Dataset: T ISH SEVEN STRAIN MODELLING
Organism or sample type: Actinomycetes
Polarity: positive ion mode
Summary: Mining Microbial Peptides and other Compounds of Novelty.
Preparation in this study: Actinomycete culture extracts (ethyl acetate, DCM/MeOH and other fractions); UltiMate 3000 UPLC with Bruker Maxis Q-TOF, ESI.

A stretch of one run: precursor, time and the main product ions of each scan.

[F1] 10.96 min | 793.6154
MAJOR (>30%): 793.618. MODERATE (10-30%): 283.264. MINOR (<10%): 99.024 133.006 142.940 162.047 167.057 204.969 253.958 267.108 271.249 273.077 284.269 285.231 296.898 309.284 310.280 315.022 327.136 327.227 439.066 453.327 529.190 535.181 537.383 559.514 583.279 627.515 637.478 638.483 646.547 661.569 751.003 789.600 790.614 791.633.

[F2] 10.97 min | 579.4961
MAJOR (>30%): 579.494. MODERATE (10-30%): 282.276. MINOR (<10%): 102.130 168.008 213.016 224.097 233.878 265.076 278.110 279.118 283.280 284.812 290.874 299.313 327.226 359.203 400.992 444.996 576.419 577.284 577.461.

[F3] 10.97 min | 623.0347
MAJOR (>30%): 393.968 477.988 540.012 558.011 623.030. MODERATE (10-30%): 149.004 168.005 174.991 176.069 204.070 212.919 287.945 311.004 311.940 327.965 331.007 331.966 349.962 371.968 373.968 411.981 415.973 455.991 475.987 541.022 621.411. MINOR (<10%): 265.943 267.093 292.923 293.918 394.975 431.985 433.977 457.977 499.177 602.036.

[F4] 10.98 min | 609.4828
MAJOR (>30%): 327.226 328.234. MODERATE (10-30%): 609.481. MINOR (<10%): 176.042 204.070 252.966 268.838 281.299 310.321 311.314 312.999 327.335 403.192 475.319 531.316 563.548 606.517 606.543.

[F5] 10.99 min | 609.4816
MAJOR (>30%): 327.233 609.478. MODERATE (10-30%): 328.241 607.460. MINOR (<10%): 176.069 177.054 182.897 184.892 191.009 219.102 265.264 270.981 324.987 327.333 353.247 359.875 407.210 409.234 439.137 548.049 565.574 606.552 607.531.

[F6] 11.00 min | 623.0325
MAJOR (>30%): 540.007 558.022 623.033. MODERATE (10-30%): 168.003 351.953 393.968 415.971 455.993 475.991 477.983. MINOR (<10%): 158.968 187.023 194.036 205.958 212.916 239.117 247.945 252.931 252.990 264.928 267.940 269.933 270.980 290.936 311.138 331.954 340.361 413.978 457.976 477.002 478.998 541.003 620.413 621.420 621.452 621.509.

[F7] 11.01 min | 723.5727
MAJOR (>30%): 723.581. MINOR (<10%): 118.970 170.030 176.067 187.149 226.957 229.121 283.271 284.268 295.088 298.245 301.136 309.280 311.301 327.010 327.188 327.230 359.178 393.382 399.172 479.336 481.033 484.136 495.274 511.166 584.149 587.516 589.369 609.529 719.372 719.607 720.495 720.600 721.590.

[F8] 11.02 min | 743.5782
MAJOR (>30%): 743.578. MODERATE (10-30%): 327.221 645.545 646.573. MINOR (<10%): 138.059 157.091 159.114 228.933 305.013 305.951 311.297 312.295 324.256 328.241 420.125 429.161 453.040 469.991 476.070 584.473 609.483 613.404 643.515 655.422 741.580.

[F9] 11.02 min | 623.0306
MAJOR (>30%): 540.009 558.018 623.029. MODERATE (10-30%): 274.901 288.938 331.958 391.988 393.944 415.971 455.990 475.996 477.998 541.014 619.533. MINOR (<10%): 106.964 127.990 174.987 188.924 189.001 196.043 227.056 269.932 289.943 290.949 308.938 310.955 349.959 365.960 395.978 396.964 413.943 414.010 415.003 416.970 520.000 621.430.

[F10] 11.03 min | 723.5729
MAJOR (>30%): 723.573. MINOR (<10%): 125.030 142.915 142.940 162.046 164.920 204.162 212.995 243.095 283.260 309.268 329.233 379.045 486.756 516.855 537.510 551.336 591.540 604.982 609.470 659.525 685.424 688.550 719.571 720.545 720.597 721.464 721.605.

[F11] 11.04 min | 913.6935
MAJOR (>30%): 913.696. MODERATE (10-30%): 283.264. MINOR (<10%): 148.983 161.022 176.067 281.252 284.263 285.265 307.258 307.281 311.270 334.008 359.020 407.149 419.225 443.290 493.148 641.397 710.976 851.405.

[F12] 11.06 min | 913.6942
MAJOR (>30%): 913.694. MODERATE (10-30%): 283.261. MINOR (<10%): 106.963 133.085 158.966 175.955 176.062 204.909 255.237 258.231 261.153 284.268 285.231 285.274 299.073 310.297 312.293 325.148 328.291 344.989 350.194 423.281 451.842 469.223 484.353 540.073 573.333 586.944 588.506 599.239 609.485 660.503 746.487 746.967 839.912 909.742.

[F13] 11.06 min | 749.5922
MAJOR (>30%): 749.588. MINOR (<10%): 121.095 174.047 176.069 178.973 189.169 222.970 226.991 239.104 269.250 283.270 297.172 309.278 393.215 447.210 471.219 515.239 517.287 546.978 568.920 582.982 678.590 745.577 747.604.

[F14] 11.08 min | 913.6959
MAJOR (>30%): 913.692. MINOR (<10%): 133.088 204.068 227.953 229.044 283.263 284.265 285.268 285.960 308.884 311.296 327.248 328.248 365.192 455.258 468.984 479.171 591.496 609.504 610.466 716.476 727.489 845.054 869.566 883.565 909.769.

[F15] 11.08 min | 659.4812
MAJOR (>30%): 591.502 592.503. MODERATE (10-30%): 593.512. MINOR (<10%): 136.035 137.101 170.203 214.008 217.091 256.007 301.164 303.222 303.989 311.235 401.255 525.431 591.407 599.043 657.442 657.485 657.552.

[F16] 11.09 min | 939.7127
MAJOR (>30%): 939.713. MODERATE (10-30%): 283.260 310.284. MINOR (<10%): 284.268 285.263 291.259 309.279 311.290 328.858 339.242 354.313 365.138 459.265 619.342 758.349 803.064 901.036 935.748 935.810.

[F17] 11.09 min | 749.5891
MAJOR (>30%): 749.589. MODERATE (10-30%): 747.612. MINOR (<10%): 199.058 221.104 224.105 235.148 265.255 281.055 327.232 503.317 530.992 610.484 611.487 617.513.

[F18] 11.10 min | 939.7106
MAJOR (>30%): 939.709. MINOR (<10%): 132.985 159.100 181.159 221.966 226.049 226.956 238.917 283.266 284.266 285.272 300.067 309.280 310.283 311.286 354.975 500.605 606.784 646.068 657.445 858.550 872.932 913.339 936.741 937.721.

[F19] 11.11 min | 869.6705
MAJOR (>30%): 869.671. MINOR (<10%): 142.940 257.231 277.101 283.265 284.264 285.281 311.293 312.298 415.234 503.310 565.931 593.286 685.515 828.947 865.717.

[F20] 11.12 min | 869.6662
MAJOR (>30%): 869.669. MINOR (<10%): 283.263 284.267.

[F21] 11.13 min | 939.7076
MAJOR (>30%): 283.232 283.273 284.235 284.272 300.809 309.278 310.283 327.158 869.680 937.513. MODERATE (10-30%): 176.065 271.014 336.307 796.405 870.721 897.434.

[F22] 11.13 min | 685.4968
MAJOR (>30%): 617.508. MODERATE (10-30%): 479.328 618.518 682.562. MINOR (<10%): 113.067 158.971 165.088 196.055 216.056 253.192 300.944 309.274 313.193 319.234 323.156 404.169 404.956 412.957 482.180 499.048 537.433 681.588 682.513 683.609.

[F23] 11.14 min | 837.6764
MAJOR (>30%): 837.680. MINOR (<10%): 107.967 142.940 186.006 226.955 304.931 307.267 484.184 499.363 545.167 595.464 717.639 767.008 772.986 818.601 835.265 835.661.

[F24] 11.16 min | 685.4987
MAJOR (>30%): 617.512 618.504. MODERATE (10-30%): 176.065. MINOR (<10%): 158.964 162.049 190.949 207.101 235.243 241.910 269.239 283.271 288.242 301.211 302.216 323.254 327.196 327.229 339.337 345.169 375.264 412.164 420.936 496.361 616.504 619.520 680.547 681.561 682.559 683.419 683.582.

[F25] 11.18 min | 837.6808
MAJOR (>30%): 837.683. MINOR (<10%): 160.945 175.040 177.014 223.134 240.103 245.039 305.251 321.243 329.148 383.011 453.323 463.721 464.141 556.456 563.022 617.510 618.525 644.558 704.655 774.069 799.028 835.692.

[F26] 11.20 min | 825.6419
MAJOR (>30%): 825.645. MINOR (<10%): 283.258 284.265 285.269.

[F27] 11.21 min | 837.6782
MAJOR (>30%): 837.678. MINOR (<10%): 161.017 175.032 176.030 211.087 224.980 227.202 243.937 256.125 283.264 289.111 323.928 327.233 348.850 408.947 545.334 549.419 557.274 558.966 617.493 638.948.

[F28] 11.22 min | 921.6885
MAJOR (>30%): 921.687. MODERATE (10-30%): 309.274. MINOR (<10%): 138.097 157.126 158.953 246.997 259.045 265.253 283.257 310.279 311.281 335.285 353.221 367.154 441.344 494.972 563.382 640.560 651.471 918.757 918.798 919.775.

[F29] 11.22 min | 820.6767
MAJOR (>30%): 283.268. MODERATE (10-30%): 284.272. MINOR (<10%): 255.237 284.234 311.296.

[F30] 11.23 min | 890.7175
MAJOR (>30%): 283.265 309.283. MODERATE (10-30%): 283.231 284.267 309.235 310.283. MINOR (<10%): 153.146 163.145 193.168 284.227 310.238 311.287 353.309 578.396.

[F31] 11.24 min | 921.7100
MAJOR (>30%): 309.276 310.280. MODERATE (10-30%): 226.951 283.255 285.972 311.276 617.492 731.622. MINOR (<10%): 158.964 196.174 216.060 305.236 319.811 326.857 391.979 441.339 587.013 877.837 919.062.

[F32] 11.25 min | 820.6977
MAJOR (>30%): 283.259. MODERATE (10-30%): 284.263. MINOR (<10%): 255.227 311.289.

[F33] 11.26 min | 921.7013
MAJOR (>30%): 921.697. MODERATE (10-30%): 309.279. MINOR (<10%): 107.082 135.118 162.051 165.160 199.107 220.958 222.229 225.111 232.130 274.266 292.285 310.284 311.281 311.297 335.298 337.308 352.147 362.191 362.903 419.233 529.797 781.655 808.988 840.988 851.664 852.692 853.669.

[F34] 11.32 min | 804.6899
MAJOR (>30%): 283.262. MODERATE (10-30%): 309.275 804.690. MINOR (<10%): 176.065 177.166 255.235 284.266 285.263 286.250 307.267 310.278 311.290 328.978 523.359 524.353 801.550.

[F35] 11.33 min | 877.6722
MAJOR (>30%): 877.673. MINOR (<10%): 309.279 310.280.

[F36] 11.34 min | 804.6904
MAJOR (>30%): 283.263 309.279. MODERATE (10-30%): 284.269 310.282 804.690. MINOR (<10%): 311.293.

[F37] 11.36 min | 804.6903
MAJOR (>30%): 283.262 309.278. MODERATE (10-30%): 284.266 310.279. MINOR (<10%): 311.286 804.688.

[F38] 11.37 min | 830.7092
MAJOR (>30%): 283.264 309.279. MODERATE (10-30%): 133.090 284.264 310.283 830.722. MINOR (<10%): 155.066 186.149 269.025 275.885 307.313 311.288 335.292 426.908 451.861 455.056 645.541 733.596 826.660 827.583 827.677.

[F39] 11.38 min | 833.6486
MAJOR (>30%): 833.648. MINOR (<10%): 151.102 184.004 213.007 219.206 225.046 243.046 266.243 283.263 284.264 309.279 310.282 311.293 323.287 351.304 367.187 419.353 442.111 474.985 643.922 687.586 723.967 766.652 815.306 830.002 830.712 831.440 831.647 831.716.

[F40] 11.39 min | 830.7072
MAJOR (>30%): 283.263 309.279. MODERATE (10-30%): 310.283. MINOR (<10%): 311.297 828.664 830.703.
